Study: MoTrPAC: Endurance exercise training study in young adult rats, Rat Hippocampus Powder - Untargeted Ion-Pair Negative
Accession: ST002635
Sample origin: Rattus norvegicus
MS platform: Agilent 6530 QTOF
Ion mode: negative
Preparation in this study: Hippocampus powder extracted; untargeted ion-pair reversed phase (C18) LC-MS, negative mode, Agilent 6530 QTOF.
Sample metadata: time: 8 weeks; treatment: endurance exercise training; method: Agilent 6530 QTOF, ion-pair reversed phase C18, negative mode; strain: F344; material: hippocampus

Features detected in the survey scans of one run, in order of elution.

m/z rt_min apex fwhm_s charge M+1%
898.071 13.74 1.3e3 24 - -
557.002 13.74 1.2e3 23 - -
638.030 13.74 1.2e3 8 - -
511.013 13.74 1.2e3 14 - -
918.071 13.74 1.1e3 12 - -
486.876 13.75 2.7e3 57 - -
756.051 13.75 2.6e3 23 - -
649.017 13.75 2.5e3 12 - -
735.035 13.75 2.4e3 17 - -
806.057 13.75 2.1e3 24 - -
842.052 13.75 2.0e3 36 - -
593.020 13.75 1.9e3 15 - -
609.019 13.75 1.8e3 16 - -
830.064 13.75 1.8e3 33 - -
757.526 13.75 1.8e3 8 - -
848.064 13.75 1.8e3 41 - -
776.045 13.75 1.7e3 28 - -
641.021 13.75 1.7e3 13 - -
601.015 13.75 1.7e3 12 - -
752.054 13.75 1.7e3 8 - -
732.051 13.75 1.6e3 12 - -
914.074 13.75 1.3e3 34 - -
937.067 13.75 1.2e3 16 - -
544.461 13.75 1.2e3 5 - -
909.050 13.75 1.2e3 6 - -
780.052 13.77 2.4e3 22 - -
665.026 13.77 2.1e3 13 - -
826.049 13.77 1.9e3 34 - -
754.052 13.77 1.9e3 19 - -
899.074 13.77 1.6e3 13 1 79
864.050 13.77 1.3e3 12 - -
525.343 13.79 4.8e3 6 1 45
995.660 13.79 3.4e3 4 - -
796.497 13.79 3.0e3 5 - -
868.065 13.79 2.7e3 56 - -
804.057 13.79 2.6e3 14 - -
782.482 13.79 2.5e3 6 - -
821.056 13.79 2.4e3 13 - -
835.569 13.79 2.2e3 5 - -
567.389 13.79 2.0e3 4 - -
703.366 13.79 2.0e3 4 - -
870.062 13.79 1.9e3 19 - -
655.018 13.79 1.8e3 12 - -
778.053 13.79 1.8e3 17 - -
625.021 13.79 1.6e3 6 - -
708.048 13.79 1.6e3 16 - -
866.064 13.79 1.6e3 31 - -
832.594 13.79 1.5e3 4 - -
671.038 13.79 1.5e3 11 - -
704.036 13.79 1.3e3 12 - -
607.013 13.79 1.3e3 7 - -
878.069 13.79 1.3e3 24 - -
908.061 13.79 1.1e3 12 - -
923.055 13.79 1.1e3 12 - -
571.854 13.80 3.5e3 57 - -
745.028 13.80 2.7e3 9 - -
867.055 13.80 2.5e3 52 - -
760.044 13.80 2.3e3 34 - -
721.029 13.80 2.3e3 16 - -
715.033 13.80 2.2e3 13 - -
804.528 13.80 2.2e3 5 - -
772.051 13.80 2.1e3 38 - -
784.064 13.80 1.8e3 11 - -
802.049 13.80 1.7e3 19 - -
915.064 13.80 1.4e3 10 - -
712.412 13.80 1.3e3 6 - -
740.049 13.82 1.9e3 17 - -
843.045 13.82 1.8e3 13 - -
840.060 13.82 1.8e3 37 - -
859.043 13.82 1.8e3 6 - -
854.050 13.82 1.8e3 7 - -
864.069 13.82 1.6e3 14 - -
874.077 13.82 1.6e3 5 - -
851.051 13.82 1.6e3 12 - -
702.036 13.82 1.4e3 12 - -
794.062 13.82 1.4e3 8 - -
828.060 13.82 1.4e3 16 - -
690.024 13.82 1.2e3 9 - -
895.054 13.82 1.1e3 15 - -
680.023 13.82 1.1e3 9 - -
826.787 13.84 4.7e3 56 - -
401.899 13.84 3.1e3 62 - -
835.065 13.84 1.8e3 6 - -
758.049 13.84 1.7e3 9 - -
513.994 13.84 1.3e3 10 - -
698.035 13.84 1.3e3 10 - -
909.057 13.84 1.2e3 5 - -
910.060 13.84 1.1e3 7 - -
816.052 13.85 2.2e3 44 - -
496.309 13.85 2.1e3 20 - -
112.986 13.85 2.0e3 29 - -
796.047 13.85 1.9e3 35 - -
558.329 13.85 1.1e3 5 - -
824.052 13.87 1.5e3 13 - -
514.358 13.87 1.2e3 5 - -
733.030 13.89 2.3e3 13 - -
723.026 13.89 1.9e3 10 - -
846.066 13.89 1.4e3 12 - -
862.104 13.89 1.3e3 9 - -
596.002 13.89 1.3e3 24 - -
892.063 13.90 1.5e3 40 - -
849.048 13.90 1.3e3 10 - -
996.741 13.92 4.5e3 22 - -
780.051 13.92 1.4e3 12 - -
736.053 13.92 1.4e3 5 - -
882.073 13.92 1.3e3 21 - -
710.048 13.92 1.3e3 10 - -
638.999 13.92 1.3e3 13 - -
920.073 13.92 1.2e3 34 - -
473.219 13.94 4.4e3 17 - -
804.047 13.94 1.6e3 12 - -
727.041 13.94 1.3e3 7 - -
748.047 13.95 1.4e3 5 - -
738.039 13.95 1.3e3 15 - -
651.027 13.95 1.1e3 13 - -
830.140 13.97 2.1e3 4 - -
468.283 13.97 1.9e3 13 - -
822.065 13.97 1.4e3 9 - -
745.168 13.97 1.3e3 5 - -
712.034 13.97 1.3e3 8 - -
731.024 13.97 1.2e3 11 - -
143.992 13.97 1.2e3 27 - -
673.023 13.97 1.2e3 8 - -
792.055 13.97 1.1e3 11 - -
490.238 13.97 1.1e3 8 - -
411.251 13.99 4.1e3 6 1 33
474.224 13.99 1.8e3 21 - -
788.055 13.99 1.8e3 7 - -
1085.064 13.99 1.5e3 16 - -
1149.062 13.99 1.4e3 15 - -
758.036 13.99 1.3e3 11 - -
705.019 13.99 1.3e3 8 - -
1197.069 13.99 1.3e3 10 - -
1081.035 13.99 1.2e3 6 - -
679.015 13.99 1.2e3 13 - -
1000.091 13.99 1.2e3 5 - -
953.048 14.00 2.3e3 62 - -
1103.052 14.00 1.6e3 18 - -
1071.059 14.00 1.4e3 16 - -
132.924 14.00 1.3e3 11 - -
852.056 14.00 1.2e3 8 - -
1121.067 14.00 1.2e3 5 - -
390.311 14.00 1.1e3 11 - -
401.337 14.02 1.6e3 5 - -
1190.066 14.02 1.3e3 11 - -
872.072 14.02 1.2e3 10 - -
911.764 14.04 5.2e3 56 - -
391.290 14.04 2.4e3 15 - -
1167.056 14.04 2.3e3 14 - -
1191.053 14.04 2.2e3 14 - -
1153.064 14.04 1.9e3 8 1 71
997.039 14.04 1.6e3 16 1 71
1107.047 14.04 1.6e3 16 - -
1009.046 14.04 1.4e3 12 - -
1021.042 14.04 1.3e3 11 - -
776.036 14.04 1.2e3 8 - -
1040.042 14.05 1.9e3 34 - -
1183.063 14.05 1.8e3 19 - -
1069.042 14.05 1.6e3 12 - -
1177.060 14.05 1.6e3 8 - -
1117.061 14.05 1.6e3 11 - -
1087.057 14.05 1.4e3 19 - -
1060.053 14.05 1.4e3 7 - -
1063.045 14.05 1.4e3 13 - -
1049.053 14.05 1.4e3 12 - -
967.049 14.05 1.3e3 19 - -
1132.051 14.05 1.3e3 7 - -
963.038 14.05 1.2e3 8 - -
1188.077 14.05 1.2e3 8 - -
1050.070 14.05 1.2e3 11 - -
115.920 14.05 1.2e3 7 - -
1019.050 14.05 1.2e3 20 1 97
1038.024 14.07 2.3e3 32 1 77
1173.057 14.07 2.0e3 12 - -
1169.057 14.07 1.9e3 12 1 65
1115.054 14.07 1.8e3 15 - -
1161.044 14.07 1.8e3 16 - -
1109.054 14.07 1.6e3 16 - -
1189.053 14.07 1.6e3 8 - -
1139.055 14.07 1.5e3 17 - -
1083.053 14.07 1.4e3 17 - -
1091.053 14.07 1.4e3 22 1 62
1001.036 14.07 1.3e3 14 - -
474.980 14.07 1.3e3 20 - -
1017.037 14.07 1.3e3 9 - -
1023.040 14.07 1.2e3 22 - -
1027.026 14.07 1.2e3 12 - -
1025.048 14.07 1.1e3 6 - -
954.064 14.07 1.1e3 19 - -
1166.695 14.09 4.2e3 20 - -
1123.023 14.09 2.3e3 8 - -
1165.060 14.09 2.1e3 16 - -
1179.055 14.09 2.1e3 15 - -
1133.058 14.09 2.0e3 13 1 63
1189.065 14.09 1.9e3 15 - -
1097.056 14.09 1.9e3 13 - -
1099.052 14.09 1.8e3 9 - -
1125.051 14.09 1.8e3 13 - -
1159.050 14.09 1.8e3 19 - -
985.013 14.09 1.7e3 18 - -
